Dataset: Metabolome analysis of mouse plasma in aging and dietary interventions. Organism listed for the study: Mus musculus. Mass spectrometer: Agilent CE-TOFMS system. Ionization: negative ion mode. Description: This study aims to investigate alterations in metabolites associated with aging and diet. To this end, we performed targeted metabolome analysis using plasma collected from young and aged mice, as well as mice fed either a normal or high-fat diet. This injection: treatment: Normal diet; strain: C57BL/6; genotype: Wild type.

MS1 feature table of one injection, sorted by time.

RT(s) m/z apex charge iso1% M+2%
259 58.816 4.6e3 - - -
259 123.993 2.4e3 - - -
260 60.455 4.3e3 - - -
260 121.343 2.3e3 - - -
260 120.920 2.5e3 - - -
261 92.147 8.9e3 - - -
261 92.218 3.7e3 - - -
261 118.344 2.2e3 - - -
262 60.994 1.8e4 - - -
262 60.184 6.9e3 - - -
262 60.166 7.2e3 - - -
262 194.988 2.0e3 - - -
263 134.043 2.4e3 - - -
264 144.996 2.0e3 - - -
264 120.332 5.0e3 - - -
264 120.945 2.5e3 - - -
264 92.526 1.8e3 - - -
265 119.529 1.7e4 - - -
265 60.927 2.5e3 - - -
266 60.998 1.8e4 - - -
266 120.210 6.7e3 - - -
266 120.587 3.6e3 - - -
266 119.650 1.3e4 - - -
267 118.274 2.1e3 - - -
267 61.327 2.1e3 - - -
268 120.358 5.1e3 - - -
268 119.860 8.4e3 - - -
268 120.173 7.9e3 - - -
268 60.374 4.9e3 - - -
268 60.509 4.1e3 - - -
268 118.565 2.0e3 - - -
269 119.937 7.5e3 - - -
270 59.983 1.4e4 - - -
270 60.166 7.0e3 - - -
270 58.807 4.2e3 - - -
270 120.766 3.1e3 - - -
270 60.945 2.5e3 - - -
270 118.933 1.9e3 - - -
271 92.162 8.5e3 - - -
271 121.946 1.5e3 - - -
272 60.564 3.9e3 - - -
272 123.993 2.0e3 - - -
272 60.256 5.7e3 - - -
272 120.524 3.9e3 - - -
272 144.996 2.0e3 - - -
272 682.022 1.9e3 - - -
273 60.139 8.5e3 - - -
274 120.888 2.7e3 - - -
274 61.263 2.2e3 - - -
274 60.229 6.0e3 - - -
274 61.523 1.7e3 - - -
274 121.727 1.6e3 - - -
275 120.179 7.5e3 - - -
276 61.090 3.1e3 - - -
277 123.989 2.2e3 - - -
278 62.028 2.3e3 - - -
280 58.941 4.7e3 - - -
280 61.486 1.9e3 - - -
280 120.805 2.9e3 - - -
281 60.166 6.9e3 - - -
281 118.806 1.7e3 - - -
282 119.479 1.9e4 - - -
282 118.078 2.0e3 - - -
282 61.449 1.8e3 - - -
283 60.144 7.2e3 - - -
283 118.927 1.8e3 - - -
284 121.214 2.4e3 - - -
284 60.700 3.3e3 - - -
284 92.369 2.7e3 - - -
285 60.121 8.9e3 - - -
285 60.505 4.0e3 - - -
285 118.217 2.3e3 - - -
285 61.637 1.7e3 - - -
286 60.184 6.9e3 - - -
286 60.428 4.5e3 - - -
286 61.468 1.8e3 - - -
287 121.573 1.7e3 - - -
288 120.473 4.2e3 - - -
288 194.989 1.9e3 - - -
288 59.979 1.4e4 - - -
288 92.191 4.2e3 - - -
288 60.754 3.0e3 - - -
288 120.991 2.5e3 - - -
290 59.950 7.6e3 - - -
290 118.205 2.2e3 - - -
290 59.983 1.4e4 - - -
290 118.780 1.7e3 - - -
291 118.135 2.1e3 - - -
292 120.173 7.8e3 - - -
292 59.979 1.4e4 - - -
292 61.710 1.6e3 - - -
293 59.540 1.9e4 - - -
294 123.993 2.1e3 - - -
294 118.590 1.7e3 - - -
295 61.263 2.2e3 - - -
295 121.689 1.6e3 - - -
296 59.715 1.3e4 - - -
296 60.908 2.5e3 - - -
296 121.304 2.2e3 - - -
297 60.166 6.9e3 - - -
297 60.410 4.6e3 - - -
297 118.286 2.2e3 - - -
298 92.191 4.5e3 - - -
298 59.950 7.4e3 - - -
298 60.184 6.7e3 - - -
298 120.959 2.4e3 - - -
298 121.625 1.7e3 - - -
298 96.969 1.6e3 - - -
299 119.503 1.9e4 - - -
299 59.983 1.5e4 - - -
299 60.144 8.2e3 - - -
299 58.888 4.2e3 - - -
300 96.974 1.7e3 - - -
301 58.967 4.4e3 - - -
301 120.658 3.3e3 - - -
302 119.516 1.9e4 - - -
302 92.133 1.0e4 - - -
302 120.620 3.6e3 - - -
304 118.287 2.0e3 - - -
304 118.755 1.7e3 - - -
304 118.901 1.6e3 - - -
305 120.670 3.3e3 - - -
305 682.021 1.7e3 - - -
306 119.650 1.3e4 - - -
306 61.090 3.0e3 - - -
306 60.727 3.0e3 - - -
306 118.831 1.7e3 - - -
306 118.857 1.7e3 - - -
306 58.878 4.2e3 - - -
306 61.646 1.7e3 - - -
307 92.218 3.9e3 - - -
308 61.573 1.7e3 - - -
308 118.927 1.6e3 - - -
308 164.055 1.6e3 - - -
309 60.998 1.8e4 - - -
309 118.971 1.8e3 - - -
309 61.691 1.6e3 - - -
310 60.148 7.3e3 - - -
310 60.166 7.1e3 - - -
310 121.560 1.8e3 - - -
310 134.044 2.6e3 - - -
311 120.173 7.6e3 - - -
311 121.304 2.2e3 - - -
311 61.527 1.7e3 - - -
312 106.021 1.8e3 - - -
312 58.829 4.2e3 - - -
312 58.878 4.2e3 - - -
313 120.345 5.2e3 - - -
313 120.536 4.0e3 - - -
313 118.761 1.8e3 - - -
314 60.093 1.1e4 - - -
314 60.410 4.6e3 - - -
314 123.989 2.1e3 - - -
314 682.029 1.6e3 - - -
314 59.983 1.5e4 - - -
314 120.203 7.5e3 - - -
314 118.496 2.0e3 - - -
314 144.996 1.9e3 - - -
315 194.984 2.0e3 - - -
316 60.184 6.9e3 - - -
316 61.245 2.2e3 - - -
316 60.994 1.8e4 - - -
316 120.274 5.9e3 - - -
317 121.419 2.0e3 - - -
318 61.117 2.9e3 - - -
320 62.028 2.5e3 - - -
320 58.687 4.0e3 - - -
320 120.933 2.6e3 - - -
321 120.741 3.2e3 - - -
322 60.229 6.0e3 - - -
322 77.995 4.1e3 - - -
324 121.137 2.8e3 - - -
324 120.869 2.6e3 - - -
324 61.254 2.1e3 - - -
324 60.917 2.5e3 - - -
324 120.984 2.5e3 - - -
325 62.031 2.6e3 - - -
326 92.147 9.5e3 - - -
326 59.983 1.5e4 - - -
328 92.132 9.2e3 - - -
329 61.090 3.2e3 - - -
330 60.117 8.7e3 - - -
330 120.453 4.3e3 - - -
330 118.003 1.9e3 - - -
330 120.173 7.5e3 - - -
330 60.202 6.2e3 - - -
330 58.493 2.3e3 - - -
330 118.540 2.0e3 - - -
331 60.184 7.0e3 - - -
331 121.246 2.2e3 - - -
331 194.989 2.0e3 - - -
331 92.520 1.8e3 - - -
332 60.604 3.7e3 - - -
332 123.993 2.0e3 - - -
332 91.036 1.9e3 - - -
332 119.478 2.0e4 - - -
332 60.917 2.6e3 - - -
332 118.123 2.1e3 - - -
333 61.263 2.1e3 - - -
334 120.926 2.6e3 - - -
334 61.349 2.0e3 - - -
334 61.463 1.8e3 - - -
334 118.692 1.7e3 - - -
334 120.881 2.8e3 - - -
335 60.994 1.8e4 - - -
335 120.971 2.4e3 - - -
335 118.287 2.1e3 - - -
336 60.166 7.4e3 - - -
338 60.690 3.4e3 - - -
338 106.021 1.8e3 - - -
338 118.933 1.7e3 - - -
338 60.754 2.9e3 - - -
339 119.644 1.3e4 - - -
339 77.996 4.0e3 - - -
339 92.269 3.2e3 - - -
339 61.600 1.6e3 - - -
340 682.028 1.6e3 - - -
342 118.501 1.9e3 - - -
342 92.336 2.8e3 - - -
342 134.043 2.5e3 - - -
344 118.964 1.8e3 - - -
344 60.252 5.8e3 - - -
344 58.740 4.2e3 - - -
344 60.518 3.9e3 - - -
344 120.978 2.6e3 - - -
344 121.227 2.4e3 - - -
346 121.188 2.4e3 - - -
346 61.222 2.3e3 - - -
346 194.988 1.9e3 - - -
346 120.173 7.6e3 - - -
346 118.457 1.8e3 - - -
347 60.613 3.5e3 - - -
347 118.616 1.8e3 - - -
348 58.811 4.0e3 - - -
349 60.998 1.8e4 - - -
349 61.573 1.6e3 - - -
349 61.756 1.6e3 - - -
350 59.846 9.5e3 - - -
350 60.129 8.9e3 - - -
350 60.722 3.1e3 - - -
350 121.220 2.3e3 - - -
350 134.047 2.2e3 - - -
350 60.854 2.8e3 - - -
350 61.135 2.6e3 - - -
351 92.146 9.4e3 - - -
351 120.888 2.6e3 - - -
352 60.374 4.9e3 - - -
352 58.829 4.2e3 - - -
352 77.022 2.0e3 - - -
354 119.561 1.6e4 - - -
354 58.660 3.9e3 - - -
354 121.227 2.5e3 - - -
354 61.281 2.1e3 - - -
354 118.084 1.9e3 - - -
354 58.780 4.3e3 - - -
354 118.742 1.8e3 - - -
355 120.275 5.5e3 - - -
355 120.754 3.0e3 - - -
356 194.984 2.0e3 - - -
356 118.426 2.1e3 - - -
357 121.297 2.1e3 - - -
358 92.133 9.3e3 - - -
358 92.537 1.8e3 - - -
358 106.025 1.7e3 - - -
359 121.355 2.0e3 - - -
359 194.989 1.8e3 - - -
361 59.983 1.4e4 - - -
361 120.881 2.8e3 - - -
361 682.021 1.6e3 - - -
361 92.336 3.0e3 - - -
361 92.560 1.6e3 - - -
363 119.860 7.9e3 - - -
363 120.933 2.5e3 - - -
363 61.491 1.8e3 - - -
363 118.635 1.7e3 - - -
363 682.028 1.7e3 - - -
363 120.287 5.4e3 - - -
363 62.028 2.7e3 - - -
363 118.022 1.9e3 - - -
364 121.451 1.9e3 - - -
364 121.637 1.6e3 - - -
365 120.753 3.1e3 - - -
365 118.908 1.5e3 - - -
366 60.994 1.8e4 - - -
366 58.633 3.9e3 - - -
366 121.413 2.0e3 - - -
366 118.869 1.8e3 - - -
367 61.263 2.2e3 - - -
368 120.868 2.9e3 - - -
368 106.021 2.0e3 - - -
369 92.147 9.5e3 - - -
369 92.191 4.4e3 - - -
369 120.785 2.8e3 - - -
369 118.236 2.1e3 - - -
369 60.998 1.8e4 - - -
369 60.184 6.8e3 - - -
369 61.468 2.0e3 - - -
371 120.242 6.5e3 - - -
371 123.993 2.0e3 - - -
371 682.018 1.8e3 - - -
373 58.972 4.6e3 - - -
373 60.754 3.0e3 - - -
373 61.181 2.4e3 - - -
373 60.432 4.5e3 - - -
373 58.767 4.1e3 - - -
373 62.032 2.3e3 - - -
374 120.173 7.9e3 - - -
375 152.060 2.1e3 - - -
375 59.860 9.0e3 - - -
375 94.015 4.6e3 - - -
375 61.413 2.0e3 - - -
375 61.381 1.9e3 - - -
376 120.440 4.4e3 - - -
377 60.994 1.8e4 - - -
377 120.645 3.4e3 - - -
377 194.989 1.8e3 - - -
378 59.895 8.3e3 - - -
378 92.313 2.9e3 - - -
378 120.920 2.5e3 - - -
378 118.958 1.6e3 - - -
379 120.721 3.2e3 - - -
379 122.042 2.6e3 - - -
379 119.848 8.3e3 - - -
380 120.888 2.6e3 - - -
381 60.121 8.3e3 - - -
381 118.933 1.9e3 - - -
381 58.941 4.6e3 - - -
381 118.211 2.0e3 - - -
382 120.945 2.5e3 - - -
382 118.514 2.0e3 - - -
383 59.983 1.5e4 - - -
383 61.482 1.7e3 - - -
383 73.030 1.6e3 - - -
383 96.969 1.6e3 - - -
384 60.166 7.0e3 - - -
384 92.191 4.4e3 - - -
384 60.682 3.3e3 - - -
384 75.980 2.3e3 - - -
384 61.546 1.7e3 - - -
385 59.979 1.5e4 - - -
385 121.176 2.6e3 - - -
385 94.018 4.0e3 - - -
385 92.426 2.3e3 - - -
386 58.722 4.1e3 - - -
386 123.993 2.1e3 - - -
387 61.172 2.4e3 - - -
387 118.022 1.9e3 - - -
387 61.632 1.6e3 - - -
387 60.945 2.4e3 - - -
388 60.650 3.5e3 - - -
388 118.388 1.9e3 - - -
388 121.586 1.7e3 - - -
389 60.618 3.6e3 - - -
389 60.813 2.8e3 - - -
389 682.024 1.8e3 - - -
390 194.984 2.0e3 - - -
390 118.476 2.0e3 - - -
391 60.709 3.2e3 - - -
391 124.036 2.7e3 - - -
391 134.044 2.6e3 - - -
391 106.021 2.0e3 - - -
391 62.033 2.3e3 - - -
391 118.286 1.9e3 - - -
392 60.166 6.7e3 - - -
392 120.319 5.3e3 - - -
392 94.015 4.3e3 - - -
393 120.741 3.3e3 - - -
393 61.090 3.2e3 - - -
393 92.403 2.3e3 - - -
393 121.470 1.9e3 - - -
393 92.223 4.2e3 - - -
393 92.559 1.7e3 - - -
394 96.973 1.6e3 - - -
395 119.733 1.0e4 - - -
395 59.979 1.4e4 - - -
395 118.407 2.0e3 - - -
396 120.173 7.8e3 - - -
396 120.370 4.7e3 - - -
397 60.998 1.9e4 - - -
397 60.428 4.5e3 - - -
397 58.638 3.6e3 - - -
397 92.509 1.8e3 - - -
397 121.176 2.6e3 - - -
397 118.824 1.7e3 - - -
398 106.025 1.8e3 - - -
399 58.526 2.6e3 - - -
399 682.024 1.8e3 - - -
399 120.575 3.6e3 - - -
400 120.243 5.8e3 - - -
400 120.415 4.6e3 - - -
400 121.400 2.0e3 - - -
401 92.162 5.3e3 - - -
401 92.369 2.7e3 - - -
401 92.292 3.1e3 - - -
401 92.537 1.7e3 - - -
402 61.090 3.3e3 - - -
403 118.520 1.9e3 - - -
403 119.911 7.3e3 - - -
403 60.383 4.9e3 - - -
404 59.983 1.6e4 - - -
